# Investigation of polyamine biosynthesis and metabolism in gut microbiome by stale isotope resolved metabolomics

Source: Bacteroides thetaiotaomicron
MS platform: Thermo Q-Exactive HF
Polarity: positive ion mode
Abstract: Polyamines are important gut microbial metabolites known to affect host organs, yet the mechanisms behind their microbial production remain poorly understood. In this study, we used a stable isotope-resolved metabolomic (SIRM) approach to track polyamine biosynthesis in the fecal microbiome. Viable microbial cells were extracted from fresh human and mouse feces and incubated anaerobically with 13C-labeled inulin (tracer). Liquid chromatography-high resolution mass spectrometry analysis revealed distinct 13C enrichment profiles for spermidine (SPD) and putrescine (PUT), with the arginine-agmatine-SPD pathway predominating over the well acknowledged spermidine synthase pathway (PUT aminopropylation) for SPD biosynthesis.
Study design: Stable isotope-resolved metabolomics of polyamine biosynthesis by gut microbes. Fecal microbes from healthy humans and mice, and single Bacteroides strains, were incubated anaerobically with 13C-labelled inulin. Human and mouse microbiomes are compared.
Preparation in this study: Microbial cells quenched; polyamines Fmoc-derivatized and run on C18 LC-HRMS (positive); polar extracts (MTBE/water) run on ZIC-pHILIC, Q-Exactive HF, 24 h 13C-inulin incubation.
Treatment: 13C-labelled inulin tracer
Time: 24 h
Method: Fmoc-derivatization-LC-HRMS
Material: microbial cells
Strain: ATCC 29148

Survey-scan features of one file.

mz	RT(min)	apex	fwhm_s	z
121.0650	0.14	2.9e6	10	-
107.0495	0.15	9.8e5	10	-
149.0234	0.16	3.7e6	11	-
95.0860	0.18	7.9e5	3	-
107.0495	0.26	8.4e5	3	-
107.0495	0.29	8.7e5	3	-
107.0495	0.35	9.3e5	3	-
81.0705	0.36	9.5e5	7	-
119.0858	0.36	7.9e5	16	-
101.0798	0.40	1.4e6	2	-
95.0860	0.41	8.5e5	22	-
129.1276	0.41	7.6e5	4	-
149.0234	0.42	3.8e6	19	-
107.0495	0.42	9.8e5	4	-
121.0650	0.43	2.9e6	23	-
115.1120	0.43	9.7e5	7	1
114.0553	0.43	8.4e5	23	-
81.0705	0.45	9.3e5	7	-
107.0495	0.46	8.7e5	7	-
115.1120	0.50	9.1e5	5	-
403.2326	0.53	9.6e5	33	-
101.0965	0.53	8.2e5	34	-
100.0398	0.55	5.9e6	2	1
98.0605	0.56	8.3e5	33	-
148.9771	0.57	7.4e6	3	1
184.9856	0.57	2.7e6	3	-
199.9880	0.57	1.2e6	3	-
86.0606	0.57	1.2e6	12	-
251.9144	0.57	8.9e5	3	-
176.9720	0.58	2.9e6	3	-
108.5179	0.58	2.1e6	3	-
197.0598	0.59	9.2e5	49	-
97.0081	0.60	1.8e6	4	-
84.9603	0.61	2.6e6	2	-
101.0795	0.61	2.1e6	15	1
106.9923	0.62	1.1e6	13	-
139.9823	0.62	8.2e5	4	-
222.9611	0.64	9.4e5	13	-
97.0081	0.64	2.0e6	7	-
198.0010	0.64	1.7e6	13	-
125.9865	0.65	3.2e6	14	-
149.9529	0.65	1.3e6	14	-
143.9969	0.65	1.0e6	14	-
89.0796	0.65	9.9e5	14	-
151.9498	0.65	8.1e5	14	-
176.0135	0.66	2.7e6	13	-
84.9603	0.66	2.4e6	7	-
78.9977	0.67	1.7e6	13	-
102.0134	0.69	7.7e6	2	1
207.9854	0.69	9.8e5	13	-
148.0186	0.71	3.8e6	13	-
90.5264	0.71	3.6e6	12	-
99.5316	0.71	2.9e6	12	-
82.5377	0.71	1.5e6	5	-
84.9603	0.72	2.2e6	5	-
118.0865	0.75	2.3e6	17	-
139.9823	0.75	9.2e5	4	-
97.0081	0.77	1.5e6	2	-
130.1592	0.77	1.3e6	18	1
86.0606	0.77	8.7e5	3	-
140.0682	0.78	1.8e6	7	-
90.9772	0.80	3.3e6	2	-
196.9614	0.81	2.7e6	5	-
110.0580	0.81	1.1e6	3	-
224.9563	0.81	1.0e6	4	-
157.1700	0.82	9.8e5	8	1
220.9347	0.82	8.7e5	7	-
304.8944	0.82	8.4e5	5	-
122.0578	0.83	4.0e6	3	-
288.9220	0.83	1.6e6	8	1
168.9664	0.83	9.4e5	12	-
136.0481	0.86	1.5e6	2	-
105.1107	0.87	2.5e6	2	-
940.8188	0.89	3.2e6	7	1
231.0854	0.89	1.1e6	9	1
217.0472	0.89	1.0e6	14	1
122.0578	0.90	5.9e6	7	-
872.8315	0.90	5.8e6	7	1
737.3580	0.90	2.4e6	6	2
873.3345	0.90	1.8e6	7	1
676.8568	0.90	1.3e6	7	1
301.1410	0.90	1.3e6	15	-
139.0501	0.90	9.7e5	2	-
804.8441	0.91	7.5e6	7	1
668.8693	0.91	6.4e6	7	1
974.8128	0.91	6.0e6	8	1
446.8875	0.91	3.3e6	7	-
378.9001	0.91	3.0e6	7	1
771.3521	0.91	2.4e6	6	2
744.8442	0.91	2.4e6	6	1
778.8376	0.91	2.1e6	6	1
710.8501	0.91	1.9e6	5	1
703.3644	0.91	1.9e6	7	1
110.0579	0.91	1.8e6	8	-
846.8245	0.91	1.7e6	5	-
600.8822	0.91	1.5e6	7	-
669.3708	0.91	1.4e6	6	2
880.8187	0.91	1.3e6	6	1
907.3291	0.91	1.2e6	8	2
948.8058	0.91	9.6e5	6	1
174.9381	0.91	9.2e5	7	-
635.3770	0.91	9.1e5	7	-
78.0945	0.91	8.5e5	7	-
839.3391	0.92	2.1e6	5	2
228.1456	0.92	2.1e6	7	-
514.8752	0.92	1.9e6	7	1
130.0975	0.92	1.9e6	3	-
812.8309	0.92	1.6e6	6	1
718.8367	0.92	1.6e6	7	-
650.8498	0.92	1.6e6	7	1
214.1298	0.92	1.4e6	8	-
941.3234	0.92	1.3e6	8	-
158.0438	0.92	1.0e6	7	-
136.0482	0.93	5.0e6	5	1
109.1241	0.93	1.8e6	7	-
786.8242	0.93	1.4e6	7	1
304.8734	0.93	1.1e6	4	-
226.9620	0.93	9.1e5	8	-
132.1133	0.93	7.9e5	6	-
146.1176	0.94	2.0e6	8	-
226.9646	0.94	1.6e6	8	-
582.8623	0.94	1.5e6	7	1
636.8807	0.94	1.2e6	7	-
370.1598	0.94	1.1e6	5	-
310.9127	0.94	1.1e6	7	-
854.8122	0.94	1.0e6	7	-
975.3165	0.94	8.8e5	7	2
114.0665	0.95	7.3e6	10	-
257.1008	0.95	3.6e6	7	1
110.0598	0.95	1.9e6	2	-
146.0924	0.95	1.3e6	9	-
123.0919	0.95	8.7e5	5	-
202.1802	0.96	2.3e6	9	-
139.0503	0.97	2.4e6	9	-
839.3538	0.97	1.7e6	2	-
737.3742	0.97	1.4e6	2	-
567.9226	0.98	6.2e6	3	1
635.9098	0.98	5.7e6	3	1
703.8972	0.98	5.0e6	3	1
771.8854	0.98	4.8e6	3	-
290.0860	0.98	3.7e6	5	1
839.8739	0.98	3.1e6	3	-
907.8613	0.98	1.9e6	2	-
975.8495	0.98	1.1e6	2	-
141.0659	0.98	7.9e5	12	-
174.0388	0.98	7.8e5	6	-
363.9602	0.99	7.0e6	4	1
235.1190	0.99	5.0e6	9	1
636.9438	0.99	4.1e6	3	1
110.0604	0.99	3.3e6	8	-
772.9206	0.99	2.7e6	3	-
311.9468	0.99	2.2e6	5	-
840.9084	0.99	2.0e6	3	-
126.0551	0.99	1.5e6	23	-
208.0693	0.99	1.4e6	7	-
908.8956	0.99	1.2e6	3	-
346.0250	0.99	1.1e6	5	-
265.9828	0.99	9.5e5	4	-
188.0545	0.99	9.2e5	8	-
456.1706	0.99	7.8e5	7	-
500.9693	1.00	6.6e6	4	1
568.9566	1.00	6.0e6	3	1
123.0554	1.00	3.3e6	3	-
704.9313	1.00	3.1e6	3	-
156.9985	1.00	1.4e6	5	-
841.9426	1.00	1.1e6	3	-
270.1107	1.00	9.5e5	16	-
432.9819	1.01	5.9e6	5	1
705.9655	1.01	2.3e6	3	-
174.0138	1.01	1.9e6	6	-
773.9534	1.01	1.6e6	3	-
227.9857	1.01	1.5e6	6	-
237.1347	1.01	1.4e6	8	-
569.9906	1.02	5.8e6	4	-
502.0033	1.02	5.3e6	4	1
159.0278	1.02	4.8e6	11	-
637.9778	1.02	4.2e6	4	1
706.9994	1.02	4.0e6	3	1
210.0502	1.02	3.6e6	9	-
158.0635	1.02	2.8e6	10	-
230.1752	1.02	2.2e6	12	-
774.9875	1.02	1.4e6	4	-
415.0464	1.02	1.2e6	6	-
844.0095	1.02	1.2e6	3	-
842.9750	1.02	1.0e6	3	-
166.0727	1.02	1.0e6	9	-
380.9682	1.02	8.1e5	5	-
639.0118	1.03	5.3e6	7	-
113.0348	1.03	5.2e6	2	-
138.0914	1.03	2.0e6	13	-
159.9900	1.04	2.5e6	6	-
159.9871	1.04	1.1e6	7	-
296.1518	1.04	4.8e6	11	2
123.0555	1.04	4.3e6	8	1
776.0211	1.04	4.1e6	6	1
137.0459	1.04	4.0e6	19	-
221.0900	1.04	3.1e6	10	-
160.0059	1.04	3.0e6	8	-
160.0044	1.04	2.1e6	8	-
449.9898	1.04	1.9e6	7	-
